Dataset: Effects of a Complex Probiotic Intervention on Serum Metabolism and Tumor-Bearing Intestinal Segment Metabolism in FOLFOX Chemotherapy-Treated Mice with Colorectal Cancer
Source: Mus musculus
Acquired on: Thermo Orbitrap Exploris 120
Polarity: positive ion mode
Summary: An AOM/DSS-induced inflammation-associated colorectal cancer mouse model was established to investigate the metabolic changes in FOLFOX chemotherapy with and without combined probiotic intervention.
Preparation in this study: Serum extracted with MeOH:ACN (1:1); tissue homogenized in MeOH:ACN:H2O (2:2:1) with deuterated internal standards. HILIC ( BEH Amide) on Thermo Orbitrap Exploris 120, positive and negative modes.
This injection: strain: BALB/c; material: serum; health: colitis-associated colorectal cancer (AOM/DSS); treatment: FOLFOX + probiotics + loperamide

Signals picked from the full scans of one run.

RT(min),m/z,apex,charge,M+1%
1.83,562.327,5.1e6,-,-
1.83,560.312,4.8e6,1,31
1.84,522.354,3.8e8,1,27
1.84,74.096,8.1e6,-,-
1.84,594.450,4.3e6,1,41
1.85,1043.702,6.4e7,1,51
1.85,480.344,1.4e7,1,26
1.86,542.322,3.5e7,1,28
1.86,510.355,2.3e7,1,31
1.86,580.434,1.5e7,1,32
1.86,184.069,4.8e6,1,11
1.86,1029.686,4.3e6,1,66
1.86,112.853,3.6e6,-,-
1.87,520.340,1.5e9,1,29
1.87,1039.672,1.4e8,1,56
1.87,558.295,2.0e7,1,25
1.87,466.329,1.1e7,1,29
1.87,115.520,5.5e6,3,17
1.87,578.417,4.6e6,-,-
1.87,112.050,4.6e6,-,-
1.87,747.430,4.4e6,1,39
1.88,496.340,7.9e8,1,27
1.88,1015.672,1.3e8,1,58
1.88,991.672,3.9e7,1,54
1.88,518.322,2.2e7,1,31
1.88,526.292,7.3e6,1,25
1.88,464.313,6.5e6,1,23
1.88,1072.737,3.9e6,-,-
1.88,508.340,3.7e6,-,-
1.89,1063.672,6.0e7,1,60
1.89,552.402,5.3e7,1,31
1.89,1087.672,3.7e7,1,67
1.89,502.293,1.2e7,1,26
1.89,494.325,1.1e7,-,-
1.89,534.295,9.2e6,1,28
1.89,572.370,7.9e6,1,33
1.89,590.320,7.8e6,1,29
1.89,1057.720,7.6e6,1,56
1.90,568.339,4.0e8,1,34
1.90,538.386,9.8e7,1,30
1.90,550.386,4.6e7,1,31
1.90,482.324,7.1e6,1,31
1.90,606.295,5.1e6,1,35
1.90,1135.672,4.8e6,1,67
1.92,1091.703,4.6e7,1,57
1.92,562.326,1.7e7,1,25
1.92,1111.672,1.6e7,1,72
1.92,566.321,1.3e7,1,32
1.92,1061.748,1.2e7,1,68
1.92,438.298,1.0e7,1,25
1.92,582.294,9.1e6,-,-
1.92,719.569,8.4e6,1,41
1.92,1073.748,6.2e6,1,64
1.92,1081.717,4.9e6,1,67
1.92,1075.763,4.8e6,1,66
1.92,480.308,3.7e6,1,32
1.93,544.339,7.1e8,1,31
1.93,1047.733,1.5e8,1,56
1.93,546.354,1.3e8,1,28
1.93,1067.703,1.0e8,1,60
1.93,548.371,2.6e7,1,36
1.93,536.371,8.6e6,1,32
1.93,116.416,5.2e6,-,-
1.93,928.589,4.3e6,-,-
1.93,1059.732,3.7e6,1,58
1.94,524.371,2.2e9,1,28
1.94,904.590,9.1e7,1,54
1.94,627.534,3.8e7,1,46
1.94,1065.686,3.5e7,1,56
1.94,887.564,2.1e7,1,54
1.94,902.575,5.7e6,1,51
1.94,478.292,5.6e6,1,26
1.94,560.311,4.6e6,1,31
1.95,522.355,8.3e8,1,28
1.95,1045.717,1.0e8,1,52
1.95,1033.719,9.3e6,1,55
1.96,1043.702,1.6e8,1,55
1.96,1041.685,1.0e8,1,51
1.96,510.355,9.3e7,1,26
1.96,542.322,2.7e7,1,34
1.96,115.968,5.5e6,3,32
1.96,538.424,4.2e6,-,-
1.96,112.852,3.8e6,-,-
1.97,1039.672,1.5e8,1,57
1.97,1019.702,7.4e7,1,51
1.97,876.559,1.6e7,1,55
1.97,1029.686,1.2e7,1,62
1.97,508.340,1.0e7,1,27
1.97,115.520,5.6e6,-,-
1.97,599.501,5.5e6,-,-
1.97,110.186,4.5e6,-,-
1.98,520.340,2.3e9,1,29
1.98,558.295,1.5e7,1,30
1.98,1005.686,1.1e7,1,49
1.98,1037.656,3.7e6,1,95
1.99,1015.672,4.0e8,1,55
1.99,526.292,2.1e7,1,30
1.99,603.535,1.9e7,1,34
1.99,112.853,1.6e7,-,-
1.99,863.563,9.1e6,1,53
